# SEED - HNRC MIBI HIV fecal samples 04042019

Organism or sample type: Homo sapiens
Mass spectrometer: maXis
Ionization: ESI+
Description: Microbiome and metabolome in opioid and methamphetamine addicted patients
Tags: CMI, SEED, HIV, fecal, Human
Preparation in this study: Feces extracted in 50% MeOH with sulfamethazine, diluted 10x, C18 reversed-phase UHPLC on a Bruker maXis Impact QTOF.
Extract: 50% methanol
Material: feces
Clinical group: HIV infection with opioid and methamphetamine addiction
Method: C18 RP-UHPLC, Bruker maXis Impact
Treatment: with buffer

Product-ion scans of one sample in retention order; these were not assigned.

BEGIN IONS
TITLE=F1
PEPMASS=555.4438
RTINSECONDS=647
327.2320 100
273.1848 63
555.4429 44
328.2342 21
274.1872 9
299.1969 5
329.2372 4
301.2154 4
552.4443 3
END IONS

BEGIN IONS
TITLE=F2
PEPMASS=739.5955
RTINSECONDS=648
739.5934 100
165.0936 4
701.5196 3
483.3490 1
707.6097 1
702.5269 1
425.3432 1
669.4299 1
109.1054 1
555.4406 1
149.1015 1
737.5090 1
737.6053 1
484.3409 1
205.1261 1
203.1096 1
481.3664 1
327.2328 1
END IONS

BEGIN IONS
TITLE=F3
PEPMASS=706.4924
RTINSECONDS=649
706.4910 100
165.0949 3
447.2978 2
133.0874 1
467.3122 1
525.3663 1
389.2522 1
496.3392 1
380.7586 1
409.2698 1
327.2331 1
331.2171 1
390.2583 1
554.8809 1
438.2989 1
703.5438 1
496.8456 1
581.4493 1
END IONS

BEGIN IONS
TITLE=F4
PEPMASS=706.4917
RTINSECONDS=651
706.4926 100
551.3396 5
607.4009 5
165.0929 5
663.4581 4
495.2780 3
608.4124 3
467.3130 2
438.3007 2
277.2204 2
157.1055 1
664.4634 1
447.3035 1
496.3405 1
552.3395 1
147.0574 1
621.4219 1
687.4670 1
END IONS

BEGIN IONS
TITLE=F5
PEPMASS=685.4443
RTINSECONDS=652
685.4445 100
END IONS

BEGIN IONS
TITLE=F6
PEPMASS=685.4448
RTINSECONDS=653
685.4450 100
END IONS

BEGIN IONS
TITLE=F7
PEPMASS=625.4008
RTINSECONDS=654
622.0371 100
625.4002 94
623.0398 23
540.0146 13
477.9976 4
558.0245 4
476.0041 4
541.0195 3
END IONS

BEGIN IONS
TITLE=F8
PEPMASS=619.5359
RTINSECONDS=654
619.5352 100
323.2604 29
540.0161 29
337.1732 11
558.0265 9
477.9971 9
581.4568 9
476.0028 7
324.2637 7
617.5169 6
393.9740 6
339.1683 4
351.9651 4
415.9792 4
325.2174 3
413.9887 3
455.9953 3
299.2005 3
END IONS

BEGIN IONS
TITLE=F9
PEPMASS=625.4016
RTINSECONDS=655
625.4016 100
622.0369 95
623.0408 21
540.0137 14
476.0008 5
477.9948 5
558.0255 5
393.9763 4
455.9931 4
541.0190 3
END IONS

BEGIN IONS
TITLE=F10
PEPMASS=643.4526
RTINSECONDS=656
607.4750 100
325.2167 72
327.2308 62
608.4780 35
585.4946 15
326.2194 13
328.2360 9
609.4799 8
586.4977 5
581.4559 4
80.9493 4
641.3671 4
END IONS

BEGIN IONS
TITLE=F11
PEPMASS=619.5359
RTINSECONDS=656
540.0124 100
619.5359 92
477.9961 40
325.2167 36
337.1710 32
558.0253 30
323.2596 26
393.9745 25
581.4548 22
455.9948 20
476.0011 19
413.9829 15
301.2146 14
415.9720 12
267.0908 12
582.4618 12
339.1678 10
331.9555 9
END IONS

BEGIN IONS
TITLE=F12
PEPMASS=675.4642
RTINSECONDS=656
607.4741 100
325.2166 55
608.4775 50
327.2322 50
326.2201 13
328.2345 11
609.4833 9
END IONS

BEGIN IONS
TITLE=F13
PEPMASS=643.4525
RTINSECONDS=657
607.4750 100
325.2169 83
327.2317 65
608.4771 48
585.4933 18
326.2200 18
328.2387 7
586.4947 6
301.2166 5
609.4814 4
80.9500 4
582.4671 4
641.3736 4
END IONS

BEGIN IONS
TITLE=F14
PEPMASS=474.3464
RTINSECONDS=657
474.3451 100
208.0461 16
209.0514 6
472.3380 2
471.3227 2
END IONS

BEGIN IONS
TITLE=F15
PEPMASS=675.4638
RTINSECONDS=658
607.4738 100
325.2166 47
327.2321 40
608.4790 30
326.2200 15
609.4835 7
328.2390 6
END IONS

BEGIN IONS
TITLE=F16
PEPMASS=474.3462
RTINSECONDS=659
474.3469 100
208.0448 11
471.3342 7
209.0546 6
472.3721 5
END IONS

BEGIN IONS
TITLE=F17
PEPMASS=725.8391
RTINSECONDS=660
725.8392 100
685.4443 18
686.4461 8
607.4736 6
659.5182 3
117.0952 3
608.4890 3
165.0948 2
409.2661 2
706.4956 2
723.5760 2
687.4445 2
706.8376 2
327.2364 2
325.2184 2
351.7347 2
447.2983 2
467.3106 2
END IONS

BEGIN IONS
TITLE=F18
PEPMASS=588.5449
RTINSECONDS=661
306.2821 100
586.5004 39
585.4921 35
324.2904 18
307.2876 18
303.2352 13
216.9260 7
308.3006 6
326.3083 5
325.3015 5
263.2426 4
END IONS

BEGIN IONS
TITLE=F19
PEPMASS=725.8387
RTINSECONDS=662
725.8411 100
685.4448 9
686.4478 5
377.2489 3
607.4749 3
659.5052 2
467.3141 2
380.2489 2
409.2717 2
687.4598 2
186.1257 2
554.3795 2
158.9667 1
327.2290 1
313.2125 1
525.8569 1
608.4655 1
722.2375 1
END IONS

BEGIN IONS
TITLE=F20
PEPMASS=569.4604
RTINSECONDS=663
327.2317 100
287.1996 73
569.4614 52
328.2368 25
288.2021 11
301.2179 9
313.2180 8
302.2245 3
END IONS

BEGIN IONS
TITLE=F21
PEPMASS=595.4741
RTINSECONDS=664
313.2157 100
327.2325 93
595.4760 79
328.2373 27
314.2185 18
158.9661 4
329.2413 3
END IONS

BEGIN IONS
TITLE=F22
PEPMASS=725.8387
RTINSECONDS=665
725.8383 100
685.4412 5
686.4438 2
595.4741 2
409.2681 2
165.0958 2
467.3132 1
226.9551 1
351.2262 1
596.4744 1
496.3353 1
438.2908 1
467.8132 1
313.2169 1
447.2968 1
679.4706 1
327.2316 1
525.3547 1
END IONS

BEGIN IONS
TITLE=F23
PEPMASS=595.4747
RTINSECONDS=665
313.2158 100
327.2322 99
595.4750 63
328.2342 30
314.2175 18
593.4904 4
END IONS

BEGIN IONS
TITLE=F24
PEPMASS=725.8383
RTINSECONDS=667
725.8386 100
685.4442 4
686.4541 3
389.2550 1
226.9543 1
409.7737 1
186.1254 1
447.3012 1
525.3572 1
595.4769 1
467.3146 1
438.2908 1
679.4714 1
409.2683 1
313.2081 1
621.4257 1
583.9053 1
496.3228 1
END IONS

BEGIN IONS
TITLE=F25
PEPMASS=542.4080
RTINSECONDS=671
542.4050 100
276.1086 23
539.3489 17
540.5473 8
277.1151 5
158.9656 4
256.2690 4
284.3033 4
165.0909 3
278.1198 3
END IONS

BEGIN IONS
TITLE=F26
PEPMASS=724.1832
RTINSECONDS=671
685.4425 100
409.2738 29
467.8141 27
216.9246 26
686.4513 25
226.9541 24
721.5764 22
721.4863 17
380.2515 16
505.3378 16
525.3553 15
END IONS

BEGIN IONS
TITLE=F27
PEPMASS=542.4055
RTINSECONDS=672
542.4061 100
539.3513 25
276.1040 17
277.1092 14
499.2784 5
540.3579 5
540.5397 4
256.2621 3
500.2781 3
END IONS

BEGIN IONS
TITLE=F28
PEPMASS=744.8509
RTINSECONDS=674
744.8489 100
315.1969 7
463.3616 6
325.2147 5
742.6000 4
683.4944 4
468.3467 4
496.3366 4
725.4951 4
684.5115 4
467.3172 3
340.2843 3
END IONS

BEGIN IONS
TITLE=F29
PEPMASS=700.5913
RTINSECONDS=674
700.5934 100
418.3318 45
697.5422 19
327.2332 17
697.5725 17
226.9509 12
355.0752 11
698.5592 10
415.2780 8
419.3385 6
441.3144 6
158.9651 5
267.0024 5
667.4847 4
420.3410 4
359.0370 4
END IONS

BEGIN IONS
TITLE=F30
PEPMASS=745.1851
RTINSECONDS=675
745.1846 100
409.2686 3
743.5723 2
117.0918 2
726.1707 2
463.3612 2
726.4987 2
496.3364 2
END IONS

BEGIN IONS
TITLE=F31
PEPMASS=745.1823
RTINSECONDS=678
745.1843 100
609.4872 5
327.2324 5
610.4953 2
525.3632 2
315.1964 1
409.2639 1
467.3085 1
328.2337 1
554.8766 1
467.8157 1
496.3304 1
583.4684 1
117.0949 1
496.8385 1
563.3754 1
611.4905 1
317.2096 1
END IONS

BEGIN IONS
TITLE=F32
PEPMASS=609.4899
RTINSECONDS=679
327.2314 100
609.4868 41
328.2341 24
END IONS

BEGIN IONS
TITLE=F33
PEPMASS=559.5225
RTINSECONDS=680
559.5233 100
559.3925 1
END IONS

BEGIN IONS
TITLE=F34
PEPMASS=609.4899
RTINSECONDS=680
327.2307 100
609.4880 42
328.2348 24
END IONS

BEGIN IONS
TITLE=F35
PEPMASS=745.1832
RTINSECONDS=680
745.1842 100
438.2939 2
609.4844 1
583.3978 1
679.4772 1
409.2684 1
496.3325 1
327.2316 1
315.1971 1
525.3614 1
389.2581 1
467.3095 1
371.2493 1
661.4648 1
587.5054 1
165.0915 1
467.8163 1
175.1336 1
END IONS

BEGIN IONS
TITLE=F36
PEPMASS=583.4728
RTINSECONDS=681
581.3729 100
327.2314 23
301.2150 17
583.4739 13
305.2469 5
328.2352 5
END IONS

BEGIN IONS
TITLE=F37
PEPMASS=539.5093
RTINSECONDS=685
537.3445 100
282.2827 41
299.3100 10
281.2985 8
283.2856 7
END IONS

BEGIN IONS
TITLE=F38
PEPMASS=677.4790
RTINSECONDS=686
609.4879 100
327.2299 84
610.4911 36
328.2346 19
611.4916 7
339.1862 4
END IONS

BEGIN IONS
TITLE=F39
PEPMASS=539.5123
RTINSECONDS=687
537.3445 100
282.2828 29
281.2989 7
283.2850 7
299.3091 6
END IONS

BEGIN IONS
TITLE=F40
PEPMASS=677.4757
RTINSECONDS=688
609.4886 100
327.2313 94
610.4913 37
328.2338 17
611.4963 7
END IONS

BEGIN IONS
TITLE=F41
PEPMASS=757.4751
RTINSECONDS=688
757.4769 100
587.5023 12
327.2320 6
588.5060 6
609.4842 4
610.4958 4
525.8586 3
467.3169 3
589.5025 2
328.2339 2
438.7925 2
END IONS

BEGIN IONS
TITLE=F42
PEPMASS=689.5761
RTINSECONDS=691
689.5737 100
407.3169 33
587.5081 19
321.2451 9
408.3252 7
588.5126 5
305.2450 5
322.2480 4
686.4575 3
625.3994 3
125.0585 3
478.7955 3
687.3949 3
226.9529 3
609.4904 3
327.2292 2
618.5330 2
END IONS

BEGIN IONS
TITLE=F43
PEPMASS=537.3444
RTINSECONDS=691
537.3449 100
282.2829 13
281.2981 2
299.3087 2
283.2880 1
300.3046 1
215.0910 1
127.0423 1
90.9779 1
256.2585 1
535.3229 1
186.0870 1
END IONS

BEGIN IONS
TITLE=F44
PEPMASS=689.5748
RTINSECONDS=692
689.5770 100
407.3148 22
587.5093 16
321.2411 16
588.5114 10
687.4509 7
408.3162 7
686.4384 6
609.4820 5
625.3912 5
322.2451 5
158.9645 4
327.2298 4
END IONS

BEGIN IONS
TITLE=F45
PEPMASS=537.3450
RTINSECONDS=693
537.3434 100
282.2819 12
283.2848 2
299.3071 2
281.2994 2
156.0761 1
256.2712 1
287.1464 1
336.8080 1
535.3329 1
186.0878 1
111.0438 1
535.5176 1
END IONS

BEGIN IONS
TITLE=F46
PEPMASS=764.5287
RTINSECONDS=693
764.5287 100
762.5020 3
496.3292 2
554.8893 2
438.2908 2
447.3032 1
117.0926 1
762.2633 1
429.2779 1
695.4059 1
END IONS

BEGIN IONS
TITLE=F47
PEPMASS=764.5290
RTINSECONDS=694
764.5297 100
467.3125 2
525.3582 2
226.9525 1
409.2663 1
438.2933 1
496.3340 1
186.1247 1
117.0914 1
409.7692 1
313.2009 1
679.4626 1
762.7676 1
496.8274 1
625.4047 1
759.2428 1
175.1332 1
380.7493 1
END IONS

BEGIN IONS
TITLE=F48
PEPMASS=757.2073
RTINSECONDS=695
438.2924 100
467.3109 69
409.2680 68
496.3383 63
157.1012 46
524.3397 41
115.0774 39
737.5175 39
583.3882 36
438.7906 34
699.4866 34
611.4200 33
466.3014 31
525.8609 30
447.3090 30
380.7498 29
448.3091 29
467.8164 28
END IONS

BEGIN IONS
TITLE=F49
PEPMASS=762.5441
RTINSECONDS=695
759.4808 100
597.4893 61
438.2910 49
525.3539 45
760.4834 45
554.8907 33
496.3324 32
525.8563 31
679.4735 30
410.2748 27
758.4770 27
497.3366 27
409.2774 26
697.3923 26
759.6400 26
327.2303 26
583.8990 26
END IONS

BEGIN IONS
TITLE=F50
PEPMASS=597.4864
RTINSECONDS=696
327.2305 100
597.4849 67
315.2299 48
328.2310 21
316.2363 16
311.3160 8
329.2348 5
595.4089 4
595.5238 3
226.9565 3
END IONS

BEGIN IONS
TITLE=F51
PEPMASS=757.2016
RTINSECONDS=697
525.3539 100
496.3292 74
554.3794 68
389.2545 56
467.3106 54
409.2701 50
438.2941 48
447.2896 48
467.8151 46
380.2473 43
525.8658 43
583.4017 38
505.3390 28
351.2335 24
597.4833 23
186.1272 22
313.1981 21
612.9164 19
END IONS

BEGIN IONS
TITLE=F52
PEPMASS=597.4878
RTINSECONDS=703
327.2293 100
315.2290 66
597.4883 57
328.2357 20
313.2147 12
316.2343 11
319.2645 11
303.2311 10
301.2160 9
312.3239 8
329.2459 7
310.3227 6
342.2514 5
595.3907 5
END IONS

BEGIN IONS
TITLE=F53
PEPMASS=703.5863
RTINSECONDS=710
703.5884 100
421.3297 23
587.5057 15
588.5134 8
422.3416 7
625.3990 7
226.9521 4
700.4767 4
341.0185 4
355.0724 3
END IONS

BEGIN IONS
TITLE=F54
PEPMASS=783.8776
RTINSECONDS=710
783.8749 100
380.2509 3
438.2866 3
782.1675 2
END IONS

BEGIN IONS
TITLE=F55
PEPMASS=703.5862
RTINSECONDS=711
703.5842 100
421.3306 26
587.5039 26
355.0727 8
341.0229 6
588.5083 6
625.3927 5
167.1316 5
216.9234 5
422.3383 4
END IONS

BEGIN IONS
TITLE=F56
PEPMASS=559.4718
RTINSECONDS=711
559.4738 100
90.9787 10
158.9620 10
END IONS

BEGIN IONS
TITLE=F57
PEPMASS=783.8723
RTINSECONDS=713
783.8740 100
713.4455 3
496.3329 3
380.2456 2
467.3031 2
186.1263 2
409.2743 1
737.4904 1
669.9544 1
496.8380 1
117.0903 1
525.3562 1
438.2869 1
467.8153 1
554.3634 1
563.3668 1
554.8750 1
439.2921 1
END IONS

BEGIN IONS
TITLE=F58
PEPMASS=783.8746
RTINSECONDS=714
783.8735 100
782.1968 2
438.2941 1
714.4381 1
713.4465 1
737.5123 1
438.7914 1
781.1898 1
447.2970 1
467.3044 1
525.3478 1
554.3740 1
409.2693 1
389.2548 1
496.8437 1
505.3392 1
157.1221 1
END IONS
